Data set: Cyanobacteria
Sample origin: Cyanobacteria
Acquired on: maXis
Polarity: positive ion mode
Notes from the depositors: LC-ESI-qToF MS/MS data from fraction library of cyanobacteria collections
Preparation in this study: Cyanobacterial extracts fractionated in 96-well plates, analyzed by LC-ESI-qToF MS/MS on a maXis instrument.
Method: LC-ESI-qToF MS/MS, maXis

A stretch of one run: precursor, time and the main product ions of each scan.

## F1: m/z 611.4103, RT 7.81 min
144.085: 24
205.109: 25
278.911: 23
294.936: 20
297.089: 31
301.184: 23
330.255: 21
343.913: 24
356.209: 24
356.280: 21
360.888: 22
397.444: 26
409.140: 25
423.228: 22
463.201: 20
479.199: 49
484.321: 25
498.501: 23
502.869: 21
505.220: 20
524.238: 31
530.794: 25
535.227: 24
552.235: 100
553.206: 21
553.241: 29
603.824: 22
609.403: 25

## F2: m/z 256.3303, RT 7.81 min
98.103: 81
109.100: 76
122.859: 71
125.982: 63
131.085: 100
141.022: 66
197.043: 77
213.921: 61
214.918: 60
227.122: 76
235.031: 61
240.264: 56
241.150: 73

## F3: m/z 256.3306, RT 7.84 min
48.969: 68
65.060: 81
88.072: 66
91.955: 69
102.100: 66
102.922: 68
117.058: 73
119.086: 69
130.063: 84
135.119: 90
145.099: 63
151.116: 100
172.167: 76
178.988: 71
189.166: 97
195.914: 71
197.018: 63
197.119: 71
198.086: 79
215.061: 73
223.133: 77
231.058: 76
234.958: 66
235.941: 68
236.204: 65
238.254: 74
238.813: 69
253.838: 71

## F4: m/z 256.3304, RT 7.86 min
81.931: 62
102.096: 62
107.081: 60
111.081: 84
133.085: 78
139.012: 72
168.015: 100
172.169: 90
174.152: 90
177.113: 60
185.119: 76
191.186: 90
195.911: 66
201.777: 100
207.172: 66
215.917: 83
223.086: 69
231.052: 62
235.019: 62
240.276: 81
241.199: 78
242.998: 76
254.219: 91

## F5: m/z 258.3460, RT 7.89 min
94.953: 26
102.094: 16
111.112: 16
153.153: 17
161.184: 18
176.116: 12
189.183: 18
194.887: 12
195.132: 14
197.865: 14
198.939: 15
205.183: 16
210.144: 14
211.004: 14
211.146: 26
215.087: 16
224.184: 18
239.247: 14
240.265: 16
246.881: 14
256.262: 100

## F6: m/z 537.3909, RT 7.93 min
95.089: 25
142.938: 29
168.875: 24
179.144: 24
242.096: 23
249.253: 22
249.863: 23
256.065: 25
263.170: 28
269.952: 25
364.857: 25
384.224: 22
385.223: 25
406.825: 22
409.233: 23
419.214: 24
422.209: 23
437.228: 34
449.193: 39
458.174: 26
463.916: 30
484.255: 23
501.758: 22
507.502: 42
509.254: 100
512.751: 26
521.088: 26
528.485: 23

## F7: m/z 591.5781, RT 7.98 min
110.101: 18
194.113: 20
239.241: 21
251.126: 18
258.932: 19
275.014: 22
279.191: 38
279.223: 18
284.132: 21
288.919: 26
315.660: 22
317.217: 18
324.158: 21
335.212: 19
386.861: 21
392.320: 22
451.339: 18
454.256: 26
480.802: 19
525.872: 19
545.838: 24
574.429: 18
575.417: 18
576.109: 19
588.115: 21
589.401: 100
589.655: 21
589.897: 19

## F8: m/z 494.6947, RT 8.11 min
215.175: 26
226.948: 100
255.172: 29
264.268: 26
288.925: 50
288.969: 25
290.103: 29
356.909: 46
373.120: 24
411.219: 35
415.759: 26
424.902: 40
429.139: 24
431.918: 29
432.215: 27
433.756: 31
442.288: 35
442.757: 29
448.292: 29
449.840: 30
453.349: 28
460.802: 25
472.912: 37
482.213: 36
486.873: 25
489.357: 25
490.806: 27
491.272: 29

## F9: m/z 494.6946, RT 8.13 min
150.945: 55
158.962: 41
173.156: 42
220.930: 48
223.098: 51
226.948: 77
238.082: 43
242.298: 41
249.097: 45
265.178: 63
283.185: 45
288.927: 100
292.913: 46
295.808: 42
298.982: 49
315.159: 57
334.875: 41
356.908: 41
360.775: 47
362.914: 41
367.709: 49
377.252: 41
450.739: 45
453.413: 46
459.466: 47
468.385: 46
483.796: 48
491.331: 47

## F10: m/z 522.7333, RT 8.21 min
111.041: 59
158.962: 51
177.108: 52
184.013: 46
205.189: 54
229.196: 58
249.187: 52
251.053: 48
269.106: 54
270.315: 100
276.160: 55
278.951: 49
279.131: 65
339.151: 51
393.444: 59
410.219: 52
460.362: 49
471.740: 86
487.162: 52
494.387: 48
500.315: 54
502.213: 59
510.505: 47
513.364: 53
515.918: 64
519.685: 47
520.289: 52
521.201: 49

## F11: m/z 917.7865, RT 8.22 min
141.037: 65
149.073: 83
232.891: 88
297.075: 75
304.994: 73
325.022: 78
328.024: 68
381.122: 65
407.206: 92
431.285: 75
486.087: 82
504.834: 100
510.802: 68
555.320: 65
575.431: 67
577.261: 67
625.488: 75
644.925: 65
677.980: 80
718.401: 67
719.334: 85
732.796: 67
817.334: 83
837.244: 67
847.222: 92
862.329: 65
878.525: 67
901.551: 67

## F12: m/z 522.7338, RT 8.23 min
111.044: 100
142.939: 84
155.067: 67
189.046: 63
194.998: 83
201.080: 69
206.014: 73
264.928: 66
265.149: 70
286.239: 64
312.261: 63
327.988: 73
333.063: 77
354.191: 60
388.848: 64
398.170: 69
403.189: 64
423.208: 64
427.307: 64
434.705: 81
441.340: 73
450.743: 67
452.087: 80
500.146: 67
519.328: 64
519.495: 70
520.280: 61
520.575: 90

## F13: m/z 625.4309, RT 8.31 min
422.244: 21
449.269: 26
451.209: 92
452.209: 49
453.222: 32
465.227: 61
466.233: 35
467.240: 53
474.202: 20
476.253: 20
479.246: 20
492.217: 31
492.881: 18
493.257: 35
503.243: 47
504.249: 32
506.225: 18
509.209: 33
521.249: 56
522.259: 47
523.231: 53
524.231: 52
538.257: 100
539.259: 49
547.236: 29
565.243: 65
566.246: 64
581.274: 25

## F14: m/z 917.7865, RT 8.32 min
131.082: 92
188.980: 69
251.091: 69
251.132: 85
257.254: 78
288.921: 71
318.203: 78
347.105: 81
359.080: 100
389.032: 64
405.145: 68
440.156: 75
463.171: 90
482.829: 73
486.298: 64
607.423: 78
630.764: 95
632.339: 75
635.390: 85
639.530: 76
670.205: 71
708.388: 69
767.023: 64
789.971: 100
790.068: 73
805.184: 68
811.288: 90
850.155: 64

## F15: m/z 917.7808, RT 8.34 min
207.949: 68
216.930: 100
244.949: 77
245.043: 71
250.908: 71
253.233: 66
257.124: 66
323.052: 73
363.141: 77
447.117: 93
497.280: 70
535.415: 68
555.264: 71
572.871: 80
634.894: 89
730.504: 91
775.344: 66
778.006: 66
785.299: 68
790.443: 73
791.013: 70
805.336: 96
810.551: 66
817.465: 93
823.369: 68
841.475: 71
914.573: 80
916.271: 70

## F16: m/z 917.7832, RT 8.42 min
144.082: 33
185.127: 34
211.059: 34
226.952: 100
241.159: 41
243.939: 34
309.130: 44
317.937: 41
424.888: 23
513.224: 51
515.349: 40
534.868: 46
546.150: 39
565.973: 48
603.594: 32
631.326: 37
637.403: 41
678.960: 36
757.569: 34
767.404: 35
815.439: 56
816.434: 27
840.750: 38
869.461: 35
903.466: 26

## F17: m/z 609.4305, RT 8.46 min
183.113: 32
267.718: 43
290.178: 32
311.098: 38
332.094: 32
426.378: 32
450.274: 41
457.240: 37
474.969: 38
505.652: 38
507.242: 41
516.247: 35
521.209: 32
531.236: 100
533.267: 38
549.252: 45
550.250: 98
550.286: 65
559.229: 89
560.237: 46
577.261: 49
579.323: 32
591.261: 49
592.294: 37
598.530: 49
606.305: 35
606.369: 32
607.407: 40

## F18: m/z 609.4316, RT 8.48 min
158.964: 28
348.173: 31
386.286: 31
438.005: 28
459.226: 44
476.217: 61
485.230: 45
486.203: 36
489.240: 39
494.263: 55
499.199: 42
500.218: 34
501.847: 32
503.249: 58
507.205: 46
515.238: 66
521.213: 30
521.258: 40
522.230: 28
531.240: 100
549.254: 44
550.256: 75
551.261: 41
559.234: 81
569.372: 32
575.378: 39
591.256: 94
592.266: 41

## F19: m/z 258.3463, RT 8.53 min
107.085: 51
156.037: 54
165.159: 51
189.161: 100
200.155: 63
218.133: 58
221.893: 46
223.095: 49
225.144: 71
229.220: 54
232.072: 59
233.052: 72
233.219: 62
242.105: 47
243.162: 47
246.132: 74
254.935: 70
256.265: 68

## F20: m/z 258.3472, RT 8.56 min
87.033: 47
107.995: 70
119.086: 56
155.104: 59
169.193: 73
175.029: 46
175.114: 53
189.087: 46
197.916: 48
214.012: 61
215.928: 62
219.101: 100
225.180: 54
238.939: 56
241.143: 66
250.943: 49
256.258: 89
256.290: 57

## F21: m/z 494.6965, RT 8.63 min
139.075: 29
168.820: 22
173.095: 28
226.954: 100
242.287: 23
243.282: 24
251.087: 24
254.285: 30
262.150: 27
288.921: 89
315.221: 26
352.179: 29
356.908: 30
368.357: 25
372.669: 21
381.295: 38
382.287: 28
399.922: 21
415.445: 23
418.875: 24
424.884: 25
428.808: 25
444.255: 29
451.375: 22
464.211: 23
475.328: 23
480.557: 29
491.443: 23

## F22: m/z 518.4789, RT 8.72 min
121.101: 32
142.933: 34
226.944: 30
255.222: 32
259.118: 32
270.318: 32
277.288: 30
288.921: 40
311.934: 32
371.169: 31
382.844: 40
405.849: 30
406.888: 39
430.916: 31
441.327: 34
453.886: 30
456.148: 41
477.248: 29
485.792: 34
501.018: 57
507.344: 43
515.351: 100
515.397: 47
516.324: 29
516.389: 21

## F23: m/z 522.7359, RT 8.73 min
148.990: 45
158.017: 49
168.064: 41
184.883: 42
194.999: 47
202.066: 55
226.946: 48
231.851: 48
233.216: 47
256.964: 44
270.315: 47
271.058: 51
291.188: 53
326.882: 41
327.249: 44
340.159: 51
347.787: 48
398.253: 60
413.258: 48
426.126: 42
431.801: 53
472.271: 53
485.792: 43
495.785: 65
519.341: 100
520.359: 46
520.574: 75
520.642: 65

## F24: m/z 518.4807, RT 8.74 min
111.045: 42
166.091: 39
195.006: 100
221.117: 42
251.018: 41
270.282: 40
282.300: 54
311.937: 37
314.829: 58
316.066: 41
323.152: 36
325.158: 43
345.239: 49
385.187: 46
421.980: 35
463.247: 57
465.305: 54
470.936: 37
474.726: 40
484.456: 39
486.688: 37
491.334: 42
494.784: 43
510.311: 66
515.356: 68
516.359: 42
516.410: 67

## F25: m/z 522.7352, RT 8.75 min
111.047: 53
194.999: 43
215.032: 55
226.952: 45
233.013: 44
247.119: 54
251.034: 57
270.316: 45
283.275: 58
293.052: 52
320.867: 100
350.282: 46
388.856: 46
404.820: 45
424.896: 44
429.271: 51
453.819: 44
456.851: 62
463.081: 48
481.265: 45
485.793: 71
494.272: 48
514.288: 71
518.955: 45
519.164: 53
519.330: 54
520.583: 84
520.620: 58

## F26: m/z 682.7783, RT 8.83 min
131.063: 26
153.200: 24
162.109: 29
178.019: 25
179.128: 36
226.949: 26
236.145: 26
250.073: 26
306.170: 28
338.210: 24
353.285: 24
353.312: 29
362.291: 25
362.931: 24
399.318: 25
400.233: 24
441.752: 28
446.389: 100
447.388: 36
545.127: 25
606.128: 27
621.248: 27
665.967: 26
670.534: 35
679.444: 26
679.503: 26
680.457: 38
680.480: 41

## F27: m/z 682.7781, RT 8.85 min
167.183: 40
178.011: 31
226.951: 35
262.921: 39
266.167: 34
277.189: 31
288.919: 34
327.220: 34
392.280: 33
403.276: 34
420.273: 34
421.253: 33
424.268: 34
424.885: 31
446.384: 72
447.379: 100
448.388: 31
458.384: 32
459.388: 34
466.903: 44
472.401: 44
525.397: 31
527.282: 31
530.760: 37
539.746: 31
574.982: 36
679.484: 31
680.584: 36

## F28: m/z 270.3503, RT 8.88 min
106.076: 75
107.085: 77
114.838: 69
129.920: 77
132.986: 71
135.117: 71
141.126: 71
171.103: 98
231.245: 69
241.137: 81
247.162: 75
250.117: 100
262.105: 92
268.300: 83

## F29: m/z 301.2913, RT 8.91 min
62.985: 15
96.056: 17
97.101: 19
111.114: 17
123.117: 14
124.123: 20
136.120: 22
188.165: 19
219.091: 16
221.220: 17
222.221: 15
223.091: 17
225.905: 18
233.234: 17
235.125: 15
240.241: 29
245.077: 19
257.250: 26
258.004: 22
258.250: 100
259.255: 18
260.282: 17
276.256: 24
277.255: 19
295.194: 15
299.111: 19
299.170: 21
299.294: 15

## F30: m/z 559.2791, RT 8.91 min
127.058: 3
142.940: 4
156.030: 5
158.964: 3
161.093: 3
172.120: 4
220.936: 5
225.063: 4
261.326: 3
265.006: 4
272.281: 4
282.223: 6
283.147: 4
288.913: 4
292.146: 4
292.266: 6
294.938: 4
301.209: 100
302.212: 14
342.235: 4
362.155: 3
372.727: 4
373.119: 4
428.269: 4
489.258: 3
492.141: 3
524.736: 5
526.601: 3

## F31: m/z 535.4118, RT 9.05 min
117.088: 27
158.964: 39
225.185: 24
262.927: 26
276.881: 28
309.157: 24
405.202: 26
406.230: 26
415.843: 24
420.233: 24
425.855: 32
433.200: 43
433.237: 34
434.249: 32
435.253: 65
436.259: 35
437.251: 41
447.219: 63
453.780: 23
461.246: 34
506.223: 23
507.275: 100
508.232: 23
508.279: 31
520.251: 23
524.522: 25
533.251: 78
533.321: 31

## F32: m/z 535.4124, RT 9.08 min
239.154: 17
262.926: 21
265.748: 14
278.134: 15
280.961: 14
373.953: 16
419.185: 20
420.228: 34
433.200: 37
434.209: 20
434.242: 22
435.249: 72
447.171: 15
447.215: 41
448.225: 46
448.270: 18
449.222: 21
461.238: 21
463.282: 18
465.296: 21
465.674: 16
506.223: 24
507.275: 100
508.282: 34
528.494: 15
533.253: 18
533.574: 14
535.405: 19

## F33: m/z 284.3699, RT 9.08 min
100.075: 48
122.108: 54
142.835: 46
145.139: 57
153.868: 66
167.095: 51
200.200: 100
242.244: 58
247.271: 56
249.045: 47
249.243: 46
265.260: 47
266.264: 54

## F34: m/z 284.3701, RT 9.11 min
61.055: 85
61.999: 84
83.942: 100
100.081: 78
121.103: 75
125.098: 93
146.928: 85
153.121: 85
153.165: 73
154.139: 93
175.156: 84
202.974: 82
209.187: 95
214.988: 93
217.111: 75
218.944: 82
219.209: 78
223.136: 75
225.206: 76
235.959: 87
248.242: 80
249.954: 84
254.714: 87
258.939: 76
269.292: 75
273.333: 87
282.090: 76
282.273: 95

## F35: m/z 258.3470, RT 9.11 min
103.078: 34
123.079: 36
131.002: 31
133.096: 42
135.082: 38
165.131: 46
178.990: 30
189.159: 32
190.166: 39
219.092: 47
232.924: 30
233.061: 38
241.145: 76
256.270: 57
256.284: 43
256.294: 100

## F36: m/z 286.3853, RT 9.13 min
63.992: 7
116.111: 5
142.812: 7
159.160: 7
184.883: 5
189.840: 9
202.977: 5
204.913: 7
216.921: 5
220.943: 7
230.070: 6
231.152: 6
238.939: 5
246.078: 5
253.214: 5
260.003: 7
268.294: 6
270.283: 5
278.167: 6
284.256: 5
284.295: 100

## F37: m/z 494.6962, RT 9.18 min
129.053: 36
150.942: 30
158.956: 34
170.004: 32
173.147: 30
214.154: 30
220.930: 54
226.952: 100
270.304: 32
271.317: 33
283.171: 30
288.921: 78
317.132: 36
340.659: 34
357.156: 36
362.922: 33
363.744: 32
365.655: 42
372.205: 36
383.842: 33
415.413: 32
445.726: 32
447.138: 30
466.207: 33
483.848: 46
487.281: 30
491.280: 32
492.548: 38

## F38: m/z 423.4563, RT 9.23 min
87.057: 29
148.117: 29
158.954: 32
173.016: 32
177.972: 39
184.018: 40
220.931: 100
224.929: 27
227.950: 31
239.875: 30
246.862: 28
288.925: 47
289.924: 31
353.192: 33
355.192: 24
358.895: 24
372.178: 30
372.977: 29
376.061: 29
379.081: 34
381.296: 30
383.265: 28
392.093: 27
393.203: 28
400.667: 32
421.219: 32
421.830: 22

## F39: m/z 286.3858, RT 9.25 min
102.094: 16
129.071: 17
143.109: 23
160.135: 16
173.160: 15
203.097: 17
203.957: 17
209.115: 16
209.170: 17
220.936: 55
224.938: 15
228.930: 14
256.894: 16
258.945: 23
261.005: 16
261.150: 21
264.961: 15
267.259: 17
268.303: 18
273.220: 16
276.785: 15
284.169: 16
284.219: 16
284.294: 100

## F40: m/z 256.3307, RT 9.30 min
112.123: 93
138.136: 100
149.139: 95
176.150: 89
183.916: 86
197.199: 89
238.252: 93

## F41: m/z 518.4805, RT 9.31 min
159.114: 48
195.143: 46
208.109: 43
210.109: 69
222.064: 44
226.943: 51
230.934: 49
242.951: 43
270.309: 100
271.147: 53
276.081: 49
305.126: 70
345.109: 53
364.419: 46
384.937: 59
481.173: 47
509.493: 57
516.356: 49

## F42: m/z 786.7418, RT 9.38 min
158.964: 35
226.951: 98
277.136: 35
282.237: 35
303.231: 39
362.932: 63
393.321: 36
444.172: 33
445.351: 35
453.175: 35
464.104: 40
494.558: 36
543.803: 33
561.290: 40
606.927: 37
610.504: 100
611.501: 39
612.495: 36
650.883: 35
663.755: 41
675.758: 35
676.928: 35
752.783: 38
754.477: 42
757.513: 36
771.514: 33
783.508: 52
784.473: 33

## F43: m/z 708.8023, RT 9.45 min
181.185: 30
221.078: 28
226.951: 47
236.150: 46
279.819: 44
350.907: 32
354.982: 28
362.951: 34
375.240: 28
437.871: 30
446.342: 59
446.377: 43
447.385: 47
454.351: 40
458.395: 47
472.399: 100
473.400: 34
474.372: 42
476.388: 28
494.579: 35
548.472: 30
585.907: 32
689.472: 56
704.576: 35
705.489: 47
705.540: 58
705.582: 45
706.504: 37

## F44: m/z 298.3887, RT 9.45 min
160.970: 5
187.089: 6
190.935: 4
218.865: 4
256.263: 100
256.763: 4
257.265: 15
258.276: 6

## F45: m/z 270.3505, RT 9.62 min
133.984: 62
135.052: 69
147.114: 83
158.970: 100
163.105: 72
195.101: 78
200.167: 69
202.038: 53
214.221: 60
243.137: 60
252.268: 64
261.906: 64
266.726: 76
268.265: 72
268.307: 71

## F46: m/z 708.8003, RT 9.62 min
142.936: 20
144.104: 20
200.127: 25
203.023: 20
212.167: 30
236.142: 28
322.234: 19
446.384: 70
447.386: 22
453.374: 19
456.364: 41
459.387: 20
472.398: 100
474.369: 20
475.407: 18
508.313: 22
522.583: 18
541.764: 19
557.827: 19
571.305: 22
579.179: 24
602.514: 19
619.402: 20
619.471: 21
634.873: 19
650.429: 20
672.933: 18
705.596: 28

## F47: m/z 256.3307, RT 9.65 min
119.041: 81
128.148: 80
133.082: 72
137.067: 69
139.987: 74
156.884: 65
165.049: 87
185.888: 76
187.057: 74
192.095: 78
197.138: 83
205.212: 76
219.219: 72
233.895: 91
237.180: 78
238.248: 80
241.050: 100

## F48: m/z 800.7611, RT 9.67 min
132.986: 14
184.071: 15
208.063: 14
226.951: 12
243.026: 14
253.883: 12
256.018: 11
268.986: 11
294.936: 14
307.282: 13
396.822: 13
492.389: 13
494.566: 21
517.316: 14
525.727: 12
541.112: 12
574.324: 16
604.621: 15
624.516: 100
625.521: 55
626.529: 17
661.784: 14
666.538: 12
667.530: 28
714.454: 13
735.487: 12
797.549: 23
798.552: 13

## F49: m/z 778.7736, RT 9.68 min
68.097: 8
97.104: 14
132.070: 9
222.249: 8
223.062: 9
249.263: 9
252.266: 12
256.263: 8
264.266: 14
266.244: 8
282.279: 41
300.290: 10
301.287: 8
302.266: 17
303.294: 9
308.261: 13
354.158: 8
366.839: 8
374.285: 10
523.598: 9
566.516: 23
567.517: 14
584.523: 68
585.527: 32
602.536: 100
603.536: 62
707.583: 8
760.549: 17

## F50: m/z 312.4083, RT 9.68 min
109.062: 35
158.964: 42
270.280: 35
273.919: 41
310.264: 43
310.302: 100

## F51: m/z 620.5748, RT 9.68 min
115.082: 33
133.089: 42
200.950: 32
226.952: 37
262.760: 36
301.267: 34
315.056: 35
335.060: 68
339.283: 32
372.002: 47
417.383: 39
523.594: 32
524.596: 36
580.334: 32
580.483: 35
610.413: 39
617.427: 73
617.873: 38
617.918: 37
618.429: 100
